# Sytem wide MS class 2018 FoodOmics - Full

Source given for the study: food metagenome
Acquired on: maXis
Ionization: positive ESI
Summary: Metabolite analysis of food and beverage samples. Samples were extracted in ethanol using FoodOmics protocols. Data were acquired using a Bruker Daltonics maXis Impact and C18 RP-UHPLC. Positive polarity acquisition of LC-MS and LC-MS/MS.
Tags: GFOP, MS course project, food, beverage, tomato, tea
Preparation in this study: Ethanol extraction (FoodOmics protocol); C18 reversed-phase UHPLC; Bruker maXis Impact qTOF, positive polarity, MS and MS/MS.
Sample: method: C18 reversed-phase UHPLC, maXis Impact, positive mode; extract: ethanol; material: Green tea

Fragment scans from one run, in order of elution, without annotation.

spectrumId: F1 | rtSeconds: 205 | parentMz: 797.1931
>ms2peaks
121.0279|1
139.0387|100
140.0437|10
147.0434|6
151.0388|17
152.0396|2
153.0182|10
163.0391|4
164.0414|1
181.0463|1
205.0481|2
289.0705|18
290.0745|3
307.0802|4
457.2455|1
459.0926|4
460.1014|1
//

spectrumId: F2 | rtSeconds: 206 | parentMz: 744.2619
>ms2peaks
139.0393|6
151.0420|2
177.0543|14
178.0621|1
179.0335|2
189.0554|5
205.0501|30
206.0530|3
217.0479|5
229.0525|1
238.1088|2
250.1076|100
251.1107|16
262.1076|52
263.1110|16
274.1028|2
275.0925|2
287.0526|4
289.0701|4
301.0744|4
327.0875|5
355.0831|6
400.1384|23
401.1431|6
402.1430|2
473.1015|2
570.1623|16
571.1603|8
//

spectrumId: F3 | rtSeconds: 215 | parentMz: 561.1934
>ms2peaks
139.0399|6
151.0383|4
273.0756|10
295.0584|9
307.0666|5
325.0732|12
337.0690|12
349.0644|7
351.0905|4
363.0854|6
367.0782|4
379.0786|31
391.0804|14
397.0895|13
403.0808|7
409.0954|18
411.0266|4
427.1028|13
433.0919|8
445.0944|8
451.1029|8
469.1160|8
481.1147|4
493.1102|6
511.1212|4
529.1265|5
559.2709|100
561.1973|22
//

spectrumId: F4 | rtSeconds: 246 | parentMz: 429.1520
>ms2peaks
107.0485|27
120.0455|11
121.0465|4
123.0436|11
124.0461|6
125.0502|5
139.0383|53
140.0388|5
153.0183|25
154.0203|10
163.0412|5
164.0439|4
217.0492|10
232.0701|100
233.0729|17
234.0874|18
273.0714|4
274.0792|6
289.0745|8
429.1531|34
//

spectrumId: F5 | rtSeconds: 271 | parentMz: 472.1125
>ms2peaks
119.0490|6
147.0437|100
148.0462|13
158.9946|9
203.0294|11
213.0069|7
237.0253|8
257.0399|5
287.0531|10
325.0028|7
333.0806|27
335.0956|20
343.0158|12
361.0223|31
362.0233|13
379.0322|33
381.0708|5
383.0619|6
385.0298|5
403.0335|9
469.2054|5
//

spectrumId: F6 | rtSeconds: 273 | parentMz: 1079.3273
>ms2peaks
85.0280|2
129.0548|1
287.0537|6
311.1139|56
312.1167|9
313.1151|1
339.1091|29
340.1112|6
342.1090|24
343.1122|4
357.1192|34
358.1206|7
433.1156|4
434.1192|2
483.1490|17
484.1561|4
501.1619|100
502.1642|28
503.1654|5
504.1689|1
647.2261|2
787.2153|2
933.2695|11
934.2714|7
935.2743|1
//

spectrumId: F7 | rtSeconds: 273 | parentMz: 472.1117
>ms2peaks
119.0476|1
139.0346|1
140.0390|1
147.0440|4
148.0438|2
170.9997|1
201.0396|3
203.0535|4
303.0417|1
333.0791|88
334.0811|13
335.0942|100
336.0970|11
337.1012|4
339.1745|1
377.0192|3
395.0300|2
396.0304|1
//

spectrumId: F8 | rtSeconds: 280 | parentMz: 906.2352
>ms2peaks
129.0553|3
147.0434|33
148.0442|4
153.0178|4
165.0554|5
287.0568|5
291.0847|4
303.0496|4
309.0978|6
331.1001|4
477.1375|100
478.1375|15
//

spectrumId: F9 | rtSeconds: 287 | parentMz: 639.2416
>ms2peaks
153.0187|6
177.0565|6
178.0612|6
189.0522|21
232.0716|10
233.0801|10
234.0790|5
245.0779|12
246.0865|4
311.1129|4
399.1380|15
413.1595|28
414.1609|9
427.1326|6
429.1454|6
442.1592|30
443.1649|10
639.2418|100
//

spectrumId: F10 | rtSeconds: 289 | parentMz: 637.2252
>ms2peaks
177.0516|4
410.1377|14
425.1267|5
440.1479|17
441.1486|7
602.0219|4
622.0207|9
637.2268|100
//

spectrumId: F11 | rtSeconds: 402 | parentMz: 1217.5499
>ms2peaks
281.0617|6
299.0772|4
343.0624|13
493.0401|4
493.1156|100
494.1207|17
495.1270|5
747.4225|24
748.4273|13
749.4325|5
1217.5519|60
//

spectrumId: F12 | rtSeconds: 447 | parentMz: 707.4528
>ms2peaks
335.2583|4
519.2958|4
705.3959|3
707.4525|100
//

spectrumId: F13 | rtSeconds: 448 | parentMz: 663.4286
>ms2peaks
519.4027|2
663.4289|100
//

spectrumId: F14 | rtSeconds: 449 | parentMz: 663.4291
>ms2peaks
519.4011|17
663.4283|100
//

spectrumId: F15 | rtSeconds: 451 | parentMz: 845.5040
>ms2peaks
184.0724|22
275.2030|6
365.2362|5
535.2901|7
843.4835|12
845.5026|100
//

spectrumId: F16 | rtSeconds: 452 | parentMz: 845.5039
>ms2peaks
184.0709|12
313.2766|4
333.2041|5
365.2286|4
535.2963|5
551.2827|6
843.4849|12
845.5024|100
//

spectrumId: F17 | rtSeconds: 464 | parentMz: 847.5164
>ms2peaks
184.0734|4
273.1841|3
275.2045|4
313.2740|5
375.2456|5
519.2947|7
520.2965|4
567.2751|3
569.2922|4
843.4922|5
844.4926|13
845.5056|51
847.5186|100
//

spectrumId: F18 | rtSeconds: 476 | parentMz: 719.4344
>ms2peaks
147.1137|4
184.0726|7
313.2762|5
441.2121|11
519.2908|13
539.3018|4
719.4338|100
//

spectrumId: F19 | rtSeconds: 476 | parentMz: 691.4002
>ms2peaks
184.0731|4
413.1811|13
519.2905|11
520.2924|6
691.4037|100
//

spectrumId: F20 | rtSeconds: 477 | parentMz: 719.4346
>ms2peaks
313.2733|3
335.2549|3
441.2093|12
442.2056|2
519.2911|12
520.2961|9
557.3737|2
719.4335|100
//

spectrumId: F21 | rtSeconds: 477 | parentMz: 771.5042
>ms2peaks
145.1031|6
184.0741|4
609.4511|100
610.4556|56
611.4559|13
769.4117|6
771.5009|25
//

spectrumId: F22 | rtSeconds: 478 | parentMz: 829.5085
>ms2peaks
184.0731|21
535.2844|11
536.2935|3
769.4219|2
829.5089|100
//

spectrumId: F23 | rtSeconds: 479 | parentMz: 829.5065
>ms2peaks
184.0727|20
535.2848|16
536.2990|3
829.5094|100
//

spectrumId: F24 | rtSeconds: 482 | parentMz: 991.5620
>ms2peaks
681.3491|4
989.5773|4
991.5604|100
//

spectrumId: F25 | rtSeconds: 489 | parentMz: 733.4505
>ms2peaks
184.0741|3
455.2279|8
456.2356|3
519.2987|5
733.4505|100
//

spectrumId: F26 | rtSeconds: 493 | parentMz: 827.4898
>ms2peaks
184.0743|31
273.1887|9
313.2721|12
314.2822|7
347.2238|6
519.2906|10
520.2905|11
549.2619|9
585.4494|6
827.4918|100
//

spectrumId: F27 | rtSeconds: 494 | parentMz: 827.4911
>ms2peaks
184.0735|34
273.1848|9
313.2735|5
347.2168|7
549.2750|9
585.4539|7
649.4435|6
827.4916|100
//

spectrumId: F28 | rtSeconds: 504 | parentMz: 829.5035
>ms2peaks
184.0737|16
313.2757|6
519.2929|22
520.2898|7
549.2717|5
587.4618|5
826.5106|6
827.4918|90
829.5057|100
//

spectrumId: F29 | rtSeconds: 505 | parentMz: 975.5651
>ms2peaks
353.2636|4
644.0172|4
681.3431|4
697.3697|2
975.5656|100
//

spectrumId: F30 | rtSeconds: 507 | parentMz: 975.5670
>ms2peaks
335.2589|1
353.2643|3
354.2653|1
644.0081|1
681.3478|4
682.3507|1
697.3336|2
698.3405|1
975.5653|100
//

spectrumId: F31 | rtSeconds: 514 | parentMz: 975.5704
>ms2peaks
681.3482|3
973.5520|100
975.5612|26
//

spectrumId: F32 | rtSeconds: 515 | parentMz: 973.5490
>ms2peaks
681.3448|3
695.3237|3
969.5778|7
970.5822|6
971.5657|3
973.5514|100
//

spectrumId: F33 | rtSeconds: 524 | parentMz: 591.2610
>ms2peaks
486.2375|2
487.2497|3
531.2405|7
532.2445|6
533.2493|3
534.2582|2
587.5483|4
588.5552|15
589.2429|4
589.5593|5
591.2605|100
//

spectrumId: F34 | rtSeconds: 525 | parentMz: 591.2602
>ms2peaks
474.2420|2
487.2474|4
488.2440|2
489.2322|2
504.2555|2
505.2325|2
531.2392|8
532.2458|8
533.2526|11
534.2532|2
587.5551|3
588.5538|10
589.2444|6
589.5555|3
591.2596|100
//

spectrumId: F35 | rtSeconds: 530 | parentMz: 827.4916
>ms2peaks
184.0714|15
519.2944|10
520.2935|6
549.2627|4
827.4922|100
//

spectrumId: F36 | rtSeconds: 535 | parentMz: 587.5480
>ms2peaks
533.2557|7
587.5479|100
//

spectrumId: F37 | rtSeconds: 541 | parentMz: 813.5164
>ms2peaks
184.0730|64
519.2948|9
635.4666|12
759.4549|7
813.5141|100
//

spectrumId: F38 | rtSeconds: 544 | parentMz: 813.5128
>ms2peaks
184.0717|3
317.2064|1
335.2572|1
519.2941|9
520.2963|3
521.3023|1
535.2875|9
536.2926|2
537.2936|1
651.4630|1
813.5121|100
//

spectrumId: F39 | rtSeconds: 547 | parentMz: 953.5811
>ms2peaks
286.9906|2
659.3611|2
697.3383|3
813.5142|8
814.5184|4
953.5802|100
//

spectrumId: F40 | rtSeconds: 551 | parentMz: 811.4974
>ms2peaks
184.0718|11
313.2724|2
315.1915|4
333.2349|2
519.2919|11
520.3010|4
533.2725|6
629.4723|3
633.4479|2
753.4717|3
811.4948|100
//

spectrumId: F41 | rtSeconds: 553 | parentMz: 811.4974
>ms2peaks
133.1030|1
184.0737|8
259.2038|4
313.2742|2
315.1953|3
333.2463|2
335.2562|2
519.2910|9
520.2938|3
533.2712|11
534.2769|2
535.2779|2
625.4694|1
629.4745|2
630.4810|1
753.4636|3
754.4670|1
811.4989|100
//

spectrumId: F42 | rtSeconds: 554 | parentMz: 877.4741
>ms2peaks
583.2538|10
621.2276|6
622.2364|2
811.5013|7
812.4908|3
877.4711|100
//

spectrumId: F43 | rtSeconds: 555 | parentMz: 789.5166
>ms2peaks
125.0947|3
135.1137|4
149.0955|12
184.0732|100
185.0750|7
209.1526|4
257.1901|3
275.2008|24
276.2046|4
335.2596|31
336.2631|8
349.2397|15
350.2425|6
609.4519|27
610.4564|23
611.4607|5
//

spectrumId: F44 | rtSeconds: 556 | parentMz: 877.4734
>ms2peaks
184.0735|3
583.2544|9
621.2300|6
811.4932|7
877.4730|100
//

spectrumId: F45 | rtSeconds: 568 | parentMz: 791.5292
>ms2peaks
125.0020|6
184.0729|100
185.0752|8
259.2040|5
335.2594|10
611.4653|32
612.4688|8
735.4581|21
736.4625|7
788.5449|10
789.5363|11
//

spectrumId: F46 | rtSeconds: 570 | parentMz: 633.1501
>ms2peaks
633.1505|100
633.4780|3
//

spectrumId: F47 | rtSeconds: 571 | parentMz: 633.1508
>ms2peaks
633.1509|100
//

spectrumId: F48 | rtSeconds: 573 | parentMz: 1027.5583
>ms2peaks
682.3408|2
959.5692|100
960.5751|54
961.5739|21
962.5738|5
1025.7448|3
//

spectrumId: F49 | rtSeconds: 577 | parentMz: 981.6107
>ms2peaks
697.3439|3
981.6116|100
//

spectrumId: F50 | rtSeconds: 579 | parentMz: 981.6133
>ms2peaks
697.3414|4
981.6119|100
//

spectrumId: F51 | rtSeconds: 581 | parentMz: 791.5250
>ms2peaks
184.0727|22
497.3141|6
535.2891|8
733.4486|6
791.5306|100
//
